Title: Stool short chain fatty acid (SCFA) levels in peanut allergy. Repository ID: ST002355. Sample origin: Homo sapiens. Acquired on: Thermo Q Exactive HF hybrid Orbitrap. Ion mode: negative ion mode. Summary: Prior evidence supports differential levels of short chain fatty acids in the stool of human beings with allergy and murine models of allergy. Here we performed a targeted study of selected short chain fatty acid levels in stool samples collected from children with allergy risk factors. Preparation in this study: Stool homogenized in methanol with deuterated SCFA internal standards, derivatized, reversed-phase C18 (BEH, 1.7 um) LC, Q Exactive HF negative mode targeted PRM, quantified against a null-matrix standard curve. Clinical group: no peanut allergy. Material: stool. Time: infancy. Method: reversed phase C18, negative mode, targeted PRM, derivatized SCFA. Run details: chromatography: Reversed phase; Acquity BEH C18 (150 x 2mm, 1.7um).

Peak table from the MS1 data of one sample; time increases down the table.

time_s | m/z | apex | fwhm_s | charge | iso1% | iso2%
537 | 324.173 | 8.7e3 | 3 | - | - | -
537 | 199.899 | 8.1e3 | 4 | - | - | -
537 | 209.919 | 7.0e3 | 33 | - | - | -
537 | 475.860 | 5.7e3 | 13 | - | - | -
537 | 253.904 | 5.6e3 | 21 | - | - | -
537 | 411.185 | 8.2e3 | 2 | - | - | -
537 | 274.961 | 5.6e3 | 33 | - | - | -
537 | 366.888 | 5.4e3 | 5 | - | - | -
537 | 376.904 | 8.7e3 | 34 | - | - | -
537 | 164.896 | 5.5e3 | 2 | - | - | -
538 | 424.819 | 7.6e3 | 48 | - | - | -
538 | 174.914 | 2.1e4 | 5 | - | - | -
538 | 180.929 | 1.0e4 | 10 | - | - | -
538 | 185.006 | 6.7e3 | 48 | - | - | -
538 | 237.111 | 2.8e4 | 4 | - | - | -
538 | 452.195 | 8.6e3 | 2 | - | - | -
538 | 199.002 | 6.2e3 | 14 | - | - | -
539 | 305.099 | 9.0e3 | 4 | - | - | -
539 | 199.899 | 7.6e3 | 3 | - | - | -
539 | 339.912 | 7.0e3 | 12 | - | - | -
539 | 352.873 | 5.9e3 | 33 | - | - | -
539 | 363.006 | 3.4e4 | 3 | - | - | -
539 | 402.090 | 2.2e4 | 3 | - | - | -
539 | 365.003 | 2.1e4 | 4 | - | - | -
539 | 267.113 | 1.7e4 | 3 | - | - | -
539 | 479.025 | 8.3e3 | 3 | - | - | -
539 | 207.976 | 5.7e3 | 10 | - | - | -
539 | 411.038 | 1.7e4 | 3 | - | - | -
539 | 396.073 | 1.6e4 | 3 | - | - | -
539 | 366.012 | 6.8e3 | 2 | - | - | -
539 | 324.074 | 5.5e3 | 3 | - | - | -
540 | 336.168 | 1.2e4 | 3 | - | - | -
540 | 380.108 | 9.5e3 | 3 | - | - | -
540 | 280.939 | 5.4e3 | 24 | - | - | -
540 | 323.939 | 5.4e3 | 14 | - | - | -
540 | 364.014 | 7.0e3 | 3 | - | - | -
540 | 386.863 | 6.1e3 | 5 | - | - | -
540 | 333.895 | 6.0e3 | 22 | - | - | -
540 | 407.141 | 5.5e3 | 3 | - | - | -
540 | 468.897 | 5.3e3 | 12 | - | - | -
540 | 375.844 | 7.3e3 | 41 | - | - | -
540 | 477.101 | 6.5e3 | 2 | - | - | -
540 | 277.907 | 5.2e3 | 8 | - | - | -
540 | 409.114 | 3.5e4 | 3 | 1 | 21 | -
540 | 342.123 | 1.0e4 | 2 | - | - | -
540 | 431.133 | 7.9e3 | 4 | - | - | -
540 | 278.971 | 5.4e3 | 11 | - | - | -
541 | 438.017 | 1.1e4 | 3 | - | - | -
541 | 154.014 | 5.6e3 | 15 | - | - | -
541 | 182.900 | 1.2e4 | 31 | - | - | -
541 | 207.985 | 5.2e3 | 16 | - | - | -
541 | 215.010 | 1.6e4 | 3 | - | - | -
541 | 440.015 | 8.0e3 | 3 | - | - | -
541 | 209.921 | 7.9e3 | 12 | - | - | -
542 | 235.991 | 1.3e4 | 15 | - | - | -
542 | 207.836 | 1.3e4 | 33 | - | - | -
542 | 321.943 | 7.2e3 | 16 | - | - | -
542 | 263.890 | 6.2e3 | 12 | - | - | -
542 | 181.016 | 1.0e4 | 5 | - | - | -
542 | 331.072 | 6.4e3 | 3 | - | - | -
542 | 243.011 | 6.3e3 | 16 | - | - | -
542 | 481.877 | 5.7e3 | 50 | - | - | -
542 | 355.856 | 5.6e3 | 26 | - | - | -
542 | 396.892 | 2.2e4 | 61 | - | - | -
542 | 199.899 | 9.0e3 | 5 | - | - | -
542 | 336.856 | 6.7e3 | 31 | - | - | -
543 | 273.919 | 9.4e3 | 36 | - | - | -
543 | 272.955 | 5.3e3 | 8 | - | - | -
543 | 265.911 | 7.1e3 | 32 | - | - | -
543 | 228.903 | 8.8e3 | 34 | - | - | -
544 | 329.839 | 1.1e4 | 31 | - | - | -
544 | 388.110 | 5.0e3 | 2 | - | - | -
544 | 235.995 | 6.6e3 | 13 | - | - | -
544 | 388.874 | 5.3e3 | 9 | - | - | -
544 | 453.927 | 5.0e3 | 10 | - | - | -
545 | 391.897 | 5.1e3 | 27 | - | - | -
545 | 413.890 | 1.1e4 | 59 | - | - | -
545 | 460.858 | 5.8e3 | 15 | - | - | -
545 | 191.931 | 5.4e3 | 9 | - | - | -
545 | 271.902 | 5.2e3 | 42 | - | - | -
545 | 215.010 | 1.9e4 | 2 | - | - | -
545 | 344.979 | 1.4e4 | 7 | - | - | -
545 | 199.899 | 8.4e3 | 8 | - | - | -
545 | 437.099 | 7.0e3 | 3 | - | - | -
545 | 274.886 | 5.5e3 | 43 | - | - | -
545 | 316.875 | 5.3e3 | 6 | - | - | -
545 | 253.904 | 5.2e3 | 10 | - | - | -
546 | 330.900 | 1.8e4 | 61 | - | - | -
546 | 464.118 | 8.1e3 | 3 | - | - | -
546 | 444.892 | 5.4e3 | 29 | - | - | -
546 | 299.027 | 6.6e3 | 3 | - | - | -
546 | 355.856 | 5.1e3 | 4 | - | - | -
546 | 363.043 | 7.1e3 | 2 | - | - | -
547 | 336.168 | 1.0e4 | 2 | - | - | -
547 | 227.092 | 8.3e3 | 58 | - | - | -
547 | 345.032 | 5.9e3 | 2 | - | - | -
547 | 166.926 | 5.8e3 | 9 | - | - | -
547 | 246.887 | 3.1e4 | 61 | - | - | -
547 | 297.993 | 7.0e3 | 14 | - | - | -
547 | 344.049 | 5.4e3 | 3 | - | - | -
547 | 174.996 | 2.2e4 | 4 | - | - | -
547 | 320.904 | 1.1e4 | 13 | - | - | -
547 | 489.830 | 5.5e3 | 33 | - | - | -
547 | 281.138 | 3.4e4 | 3 | 1 | 12 | 40
547 | 196.921 | 1.1e4 | 59 | - | - | -
547 | 174.916 | 8.6e3 | 2 | - | - | -
547 | 342.052 | 8.2e3 | 4 | - | - | -
547 | 164.897 | 5.7e3 | 4 | - | - | -
547 | 307.150 | 5.7e3 | 2 | - | - | -
547 | 237.908 | 5.1e3 | 4 | - | - | -
548 | 291.166 | 8.5e3 | 2 | - | - | -
548 | 246.158 | 8.3e3 | 4 | - | - | -
548 | 324.859 | 7.5e3 | 42 | - | - | -
548 | 243.148 | 9.3e3 | 3 | - | - | -
548 | 235.864 | 5.2e3 | 2 | - | - | -
549 | 242.875 | 7.4e3 | 8 | - | - | -
549 | 222.052 | 5.4e3 | 3 | - | - | -
549 | 334.153 | 2.0e4 | 3 | - | - | -
549 | 217.865 | 1.7e4 | 59 | - | - | -
549 | 387.172 | 1.2e4 | 3 | - | - | -
549 | 171.019 | 6.6e3 | 4 | - | - | -
549 | 163.897 | 3.6e4 | 58 | - | - | -
549 | 299.149 | 5.6e3 | 14 | - | - | -
550 | 415.138 | 2.1e4 | 3 | - | - | -
550 | 443.096 | 1.4e4 | 3 | - | - | -
550 | 360.153 | 9.9e3 | 3 | - | - | -
550 | 212.911 | 7.8e3 | 27 | - | - | -
550 | 451.115 | 6.8e3 | 2 | - | - | -
550 | 382.862 | 6.2e3 | 7 | - | - | -
550 | 386.863 | 5.8e3 | 8 | - | - | -
550 | 290.874 | 5.8e3 | 34 | - | - | -
550 | 411.185 | 9.7e3 | 3 | - | - | -
550 | 392.164 | 7.5e3 | 2 | - | - | -
550 | 234.934 | 6.4e3 | 57 | - | - | -
550 | 415.867 | 5.5e3 | 20 | - | - | -
550 | 388.880 | 5.4e3 | 8 | - | - | -
550 | 404.844 | 5.0e3 | 10 | - | - | -
550 | 320.891 | 1.7e4 | 58 | - | - | -
550 | 478.134 | 6.3e3 | 2 | - | - | -
551 | 357.134 | 3.0e4 | 3 | - | - | -
551 | 359.131 | 1.2e4 | 3 | - | - | -
551 | 420.046 | 5.1e3 | 2 | - | - | -
551 | 389.145 | 2.5e4 | 2 | - | - | -
551 | 488.895 | 1.1e4 | 59 | - | - | -
551 | 261.893 | 7.4e3 | 33 | - | - | -
551 | 275.082 | 5.4e3 | 2 | - | - | -
551 | 152.034 | 9.4e3 | 4 | - | - | -
551 | 339.912 | 8.0e3 | 11 | - | - | -
551 | 350.097 | 7.8e3 | 2 | - | - | -
551 | 381.027 | 6.6e3 | 2 | - | - | -
551 | 418.048 | 5.3e3 | 2 | - | - | -
551 | 433.837 | 5.0e3 | 7 | - | - | -
551 | 408.225 | 3.0e4 | 3 | 1 | 23 | -
551 | 326.188 | 2.5e4 | 5 | - | - | -
551 | 332.995 | 2.3e4 | 2 | - | - | -
551 | 237.101 | 2.2e4 | 3 | - | - | -
551 | 261.851 | 2.2e4 | 55 | - | - | -
551 | 314.874 | 1.7e4 | 34 | - | - | -
551 | 334.993 | 1.4e4 | 2 | - | - | -
551 | 180.929 | 1.1e4 | 11 | - | - | -
551 | 363.876 | 6.7e3 | 3 | - | - | -
552 | 160.935 | 1.7e4 | 32 | - | - | -
552 | 293.885 | 1.4e4 | 58 | - | - | -
552 | 365.141 | 1.2e4 | 22 | - | - | -
552 | 407.873 | 7.9e3 | 33 | - | - | -
552 | 449.015 | 7.0e3 | 3 | - | - | -
552 | 207.877 | 5.1e3 | 4 | - | - | -
552 | 219.950 | 1.8e4 | 59 | - | - | -
552 | 304.092 | 1.4e4 | 3 | - | - | -
552 | 282.110 | 1.3e4 | 3 | - | - | -
552 | 324.883 | 9.7e3 | 58 | - | - | -
552 | 341.126 | 8.6e3 | 2 | - | - | -
552 | 365.890 | 7.9e3 | 2 | - | - | -
552 | 192.971 | 5.2e3 | 10 | - | - | -
552 | 275.880 | 2.8e4 | 76 | - | - | -
552 | 178.815 | 1.7e4 | 4 | - | - | -
552 | 199.899 | 8.4e3 | 2 | - | - | -
552 | 223.902 | 7.7e3 | 58 | - | - | -
552 | 230.900 | 5.9e3 | 31 | - | - | -
552 | 222.886 | 5.2e3 | 15 | - | - | -
552 | 190.947 | 1.8e4 | 30 | - | - | -
552 | 298.157 | 1.7e4 | 21 | - | - | -
552 | 222.962 | 1.1e4 | 14 | - | - | -
552 | 196.947 | 8.5e3 | 6 | - | - | -
552 | 191.071 | 7.3e3 | 22 | - | - | -
552 | 194.988 | 7.0e3 | 33 | - | - | -
552 | 366.888 | 6.2e3 | 7 | - | - | -
553 | 482.878 | 8.8e3 | 2 | - | - | -
554 | 370.026 | 3.3e4 | 2 | - | - | -
554 | 256.955 | 2.3e4 | 19 | - | - | -
555 | 415.074 | 3.2e4 | 6 | - | - | -
555 | 448.042 | 3.1e4 | 5 | - | - | -
555 | 284.132 | 2.5e4 | 3 | - | - | -
555 | 292.163 | 2.1e4 | 4 | - | - | -
555 | 321.177 | 3.4e4 | 4 | - | - | -
555 | 375.119 | 2.9e4 | 4 | - | - | -
555 | 208.934 | 2.7e4 | 64 | - | - | -
555 | 346.047 | 2.7e4 | 6 | - | - | -
555 | 304.144 | 2.2e4 | 4 | - | - | -
555 | 209.085 | 1.9e4 | 6 | - | - | -
556 | 343.138 | 3.6e4 | 4 | - | - | -
556 | 479.212 | 3.1e4 | 4 | - | - | -
556 | 456.076 | 2.9e4 | 4 | - | - | -
556 | 345.086 | 2.3e4 | 4 | - | - | -
556 | 151.039 | 2.1e4 | 19 | - | - | -
556 | 352.081 | 2.1e4 | 5 | - | - | -
556 | 215.010 | 1.9e4 | 9 | - | - | -
556 | 309.154 | 3.6e4 | 4 | - | - | -
556 | 362.090 | 2.6e4 | 5 | - | - | -
556 | 170.985 | 2.0e4 | 33 | - | - | -
556 | 382.052 | 3.2e4 | 4 | - | - | -
556 | 388.088 | 2.8e4 | 3 | - | - | -
556 | 341.045 | 2.5e4 | 4 | - | - | -
556 | 174.997 | 1.9e4 | 6 | - | - | -
557 | 241.136 | 3.5e4 | 2 | - | - | -
557 | 345.057 | 2.8e4 | 6 | - | - | -
557 | 213.104 | 2.3e4 | 14 | - | - | -
557 | 278.119 | 1.9e4 | 2 | - | - | -
557 | 187.097 | 1.9e4 | 15 | - | - | -
558 | 427.859 | 2.0e4 | 13 | - | - | -
558 | 222.088 | 1.6e4 | 14 | - | - | -
558 | 464.879 | 1.4e4 | 2 | - | - | -
558 | 314.874 | 1.7e4 | 13 | - | - | -
558 | 327.974 | 1.6e4 | 12 | - | - | -
558 | 185.916 | 1.5e4 | 12 | - | - | -
558 | 447.128 | 9.8e3 | 2 | - | - | -
558 | 174.914 | 2.3e4 | 11 | - | - | -
558 | 291.884 | 2.1e4 | 12 | - | - | -
558 | 178.815 | 1.8e4 | 12 | - | - | -
558 | 180.929 | 1.1e4 | 2 | - | - | -
558 | 287.906 | 1.1e4 | 8 | - | - | -
558 | 447.910 | 1.0e4 | 4 | - | - | -
558 | 312.936 | 1.0e4 | 3 | - | - | -
558 | 458.862 | 8.6e3 | 10 | - | - | -
558 | 210.937 | 6.7e3 | 11 | - | - | -
558 | 286.970 | 1.6e4 | 11 | - | - | -
558 | 273.084 | 1.3e4 | 3 | - | - | -
558 | 307.891 | 1.3e4 | 11 | - | - | -
558 | 488.829 | 1.2e4 | 11 | - | - | -
558 | 228.903 | 1.2e4 | 10 | - | - | -
558 | 334.153 | 1.2e4 | 1 | - | - | -
558 | 238.108 | 1.1e4 | 3 | - | - | -
558 | 154.918 | 1.0e4 | 2 | - | - | -
558 | 320.904 | 9.3e3 | 1 | - | - | -
558 | 407.873 | 8.7e3 | 2 | - | - | -
558 | 185.006 | 7.2e3 | 7 | - | - | -
558 | 156.894 | 6.0e3 | 10 | - | - | -
559 | 298.157 | 2.2e4 | 12 | - | - | -
559 | 246.936 | 1.7e4 | 13 | - | - | -
559 | 304.092 | 1.7e4 | 3 | - | - | -
559 | 241.136 | 1.5e4 | 1 | - | - | -
559 | 199.936 | 1.1e4 | 1 | - | - | -
559 | 449.015 | 9.7e3 | 4 | - | - | -
559 | 221.903 | 9.5e3 | 12 | - | - | -
559 | 189.921 | 1.4e4 | 11 | - | - | -
559 | 323.901 | 6.0e3 | 6 | - | - | -
559 | 309.870 | 6.0e3 | 10 | - | - | -
559 | 489.872 | 5.3e3 | 10 | - | - | -
559 | 192.971 | 5.0e3 | 1 | - | - | -
559 | 168.030 | 1.7e4 | 12 | - | - | -
559 | 321.904 | 1.0e4 | 11 | - | - | -
559 | 199.898 | 8.8e3 | 3 | - | - | -
559 | 381.027 | 7.8e3 | 2 | - | - | -
559 | 209.085 | 6.0e3 | 5 | - | - | -
560 | 237.101 | 2.4e4 | 3 | - | - | -
560 | 332.995 | 2.1e4 | 3 | - | - | -
560 | 301.918 | 1.9e4 | 13 | - | - | -
560 | 282.110 | 1.9e4 | 3 | - | - | -
560 | 223.902 | 6.7e3 | 10 | - | - | -
560 | 433.094 | 6.5e3 | 3 | - | - | -
560 | 481.877 | 6.4e3 | 9 | - | - | -
560 | 226.901 | 5.0e3 | 3 | - | - | -
560 | 174.914 | 2.1e4 | 3 | - | - | -
560 | 442.895 | 1.6e4 | 12 | - | - | -
560 | 235.862 | 1.2e4 | 3 | - | - | -
560 | 247.962 | 5.2e3 | 6 | - | - | -
560 | 191.071 | 5.2e3 | 9 | - | - | -
560 | 482.878 | 5.2e3 | 1 | - | - | -
560 | 334.993 | 1.5e4 | 3 | - | - | -
560 | 273.171 | 6.7e3 | 3 | - | - | -
560 | 267.848 | 5.6e3 | 9 | - | - | -
560 | 218.970 | 5.5e3 | 4 | - | - | -
560 | 320.871 | 5.3e3 | 3 | - | - | -
561 | 249.919 | 5.8e3 | 8 | - | - | -
561 | 460.858 | 5.5e3 | 9 | - | - | -
561 | 174.997 | 2.2e4 | 6 | - | - | -
561 | 215.129 | 1.2e4 | 11 | - | - | -
561 | 250.145 | 8.1e3 | 10 | - | - | -
561 | 242.875 | 6.9e3 | 5 | - | - | -
561 | 290.949 | 5.3e3 | 4 | - | - | -
561 | 207.985 | 5.1e3 | 10 | - | - | -
561 | 261.851 | 2.2e4 | 12 | - | - | -
561 | 361.873 | 1.9e4 | 13 | - | - | -
561 | 243.011 | 6.5e3 | 6 | - | - | -
561 | 324.859 | 5.6e3 | 10 | - | - | -
561 | 380.923 | 5.0e3 | 10 | - | - | -
561 | 282.950 | 1.0e4 | 11 | - | - | -
561 | 197.940 | 8.4e3 | 11 | - | - | -
561 | 318.953 | 6.9e3 | 10 | - | - | -
561 | 352.873 | 6.3e3 | 10 | - | - | -
561 | 364.878 | 5.7e3 | 4 | - | - | -
562 | 208.061 | 1.1e4 | 10 | - | - | -
562 | 389.185 | 6.5e3 | 2 | - | - | -
562 | 438.875 | 6.4e3 | 10 | - | - | -
562 | 404.844 | 5.1e3 | 7 | - | - | -
562 | 215.930 | 2.0e4 | 3 | - | - | -
562 | 293.885 | 1.2e4 | 11 | - | - | -
562 | 469.227 | 9.3e3 | 3 | - | - | -
562 | 261.893 | 7.2e3 | 9 | - | - | -
562 | 323.938 | 5.0e3 | 4 | - | - | -
562 | 217.928 | 2.0e4 | 3 | - | - | -
562 | 165.894 | 1.4e4 | 10 | - | - | -
562 | 265.890 | 1.3e4 | 11 | - | - | -
562 | 255.951 | 1.3e4 | 11 | - | - | -
562 | 199.899 | 7.7e3 | 4 | - | - | -
562 | 273.924 | 6.8e3 | 9 | - | - | -
562 | 209.921 | 6.5e3 | 9 | - | - | -
562 | 320.887 | 1.2e4 | 11 | - | - | -
562 | 273.919 | 8.6e3 | 10 | - | - | -
562 | 231.956 | 5.7e3 | 3 | - | - | -
562 | 475.860 | 5.0e3 | 2 | - | - | -
563 | 318.875 | 7.1e3 | 11 | - | - | -
563 | 166.926 | 5.5e3 | 3 | - | - | -
563 | 159.102 | 5.2e3 | 7 | - | - | -
563 | 402.187 | 2.7e4 | 2 | 1 | 24 | -
563 | 215.868 | 2.4e4 | 11 | - | - | -
563 | 208.931 | 1.6e4 | 13 | - | - | -
563 | 332.923 | 1.2e4 | 11 | - | - | -
563 | 384.153 | 1.1e4 | 3 | - | - | -
563 | 233.947 | 1.1e4 | 11 | - | - | -
563 | 357.134 | 9.7e3 | 2 | - | - | -
563 | 399.168 | 9.6e3 | 4 | - | - | -
563 | 234.158 | 5.8e3 | 10 | - | - | -
563 | 205.012 | 5.6e3 | 7 | - | - | -
563 | 207.976 | 5.4e3 | 6 | - | - | -
563 | 386.863 | 5.2e3 | 4 | - | - | -
563 | 468.897 | 5.0e3 | 4 | - | - | -
563 | 205.839 | 1.4e4 | 10 | - | - | -
563 | 207.836 | 1.3e4 | 10 | - | - | -
563 | 226.153 | 1.1e4 | 7 | - | - | -
563 | 309.857 | 1.1e4 | 11 | - | - | -
563 | 369.861 | 9.8e3 | 10 | - | - | -
563 | 165.019 | 9.6e3 | 12 | - | - | -
563 | 339.885 | 7.9e3 | 10 | - | - | -
563 | 298.888 | 7.0e3 | 10 | - | - | -
563 | 241.883 | 1.1e4 | 10 | - | - | -
563 | 181.016 | 1.0e4 | 6 | - | - | -
563 | 208.072 | 5.3e3 | 5 | - | - | -
563 | 421.842 | 5.2e3 | 2 | - | - | -
564 | 399.068 | 3.6e4 | 3 | 1 | 20 | -
564 | 305.918 | 1.2e4 | 10 | - | - | -
564 | 212.911 | 8.9e3 | 6 | - | - | -
564 | 415.867 | 6.0e3 | 9 | - | - | -
564 | 445.073 | 1.9e4 | 3 | - | - | -
564 | 334.141 | 1.7e4 | 3 | - | - | -
564 | 447.110 | 1.1e4 | 3 | - | - | -
564 | 162.019 | 9.9e3 | 6 | - | - | -
564 | 469.913 | 7.0e3 | 10 | - | - | -
564 | 332.077 | 1.2e4 | 3 | - | - | -
564 | 245.093 | 9.0e3 | 8 | - | - | -
564 | 453.927 | 5.6e3 | 7 | - | - | -
565 | 174.998 | 1.4e4 | 3 | - | - | -
565 | 235.862 | 1.2e4 | 7 | - | - | -
565 | 180.930 | 9.9e3 | 8 | - | - | -
565 | 235.992 | 8.5e3 | 2 | - | - | -
565 | 495.847 | 8.1e3 | 11 | - | - | -
565 | 245.230 | 5.7e3 | 5 | - | - | -
565 | 247.924 | 1.3e4 | 11 | - | - | -
565 | 339.909 | 8.4e3 | 7 | - | - | -
565 | 174.001 | 6.1e3 | 9 | - | - | -
565 | 174.915 | 2.1e4 | 7 | - | - | -
565 | 217.865 | 1.5e4 | 11 | - | - | -
565 | 266.924 | 1.2e4 | 11 | - | - | -
565 | 279.955 | 1.0e4 | 10 | - | - | -
565 | 477.011 | 7.5e3 | 2 | - | - | -
565 | 199.899 | 7.4e3 | 3 | - | - | -
565 | 471.243 | 6.9e3 | 2 | - | - | -
565 | 350.859 | 6.2e3 | 8 | - | - | -
565 | 261.920 | 5.0e3 | 7 | - | - | -
566 | 182.899 | 9.7e3 | 11 | - | - | -
566 | 351.901 | 6.6e3 | 9 | - | - | -
566 | 283.947 | 5.8e3 | 8 | - | - | -
566 | 368.890 | 2.8e4 | 13 | - | - | -
566 | 329.839 | 1.1e4 | 11 | - | - | -
566 | 333.895 | 5.6e3 | 8 | - | - | -
566 | 354.896 | 5.0e3 | 1 | - | - | -
566 | 186.929 | 1.7e4 | 13 | - | - | -
566 | 226.928 | 5.0e3 | 3 | - | - | -
566 | 248.919 | 7.1e3 | 10 | - | - | -
566 | 234.934 | 6.2e3 | 10 | - | - | -
566 | 166.955 | 5.9e3 | 8 | - | - | -
566 | 159.938 | 5.5e3 | 4 | - | - | -
566 | 166.926 | 5.3e3 | 4 | - | - | -
567 | 277.914 | 1.2e4 | 10 | - | - | -
567 | 403.879 | 1.1e4 | 11 | - | - | -
567 | 257.919 | 1.0e4 | 11 | - | - | -
567 | 264.910 | 6.9e3 | 10 | - | - | -
567 | 199.899 | 6.5e3 | 3 | - | - | -
567 | 269.906 | 6.2e3 | 10 | - | - | -
567 | 163.897 | 3.4e4 | 12 | - | - | -
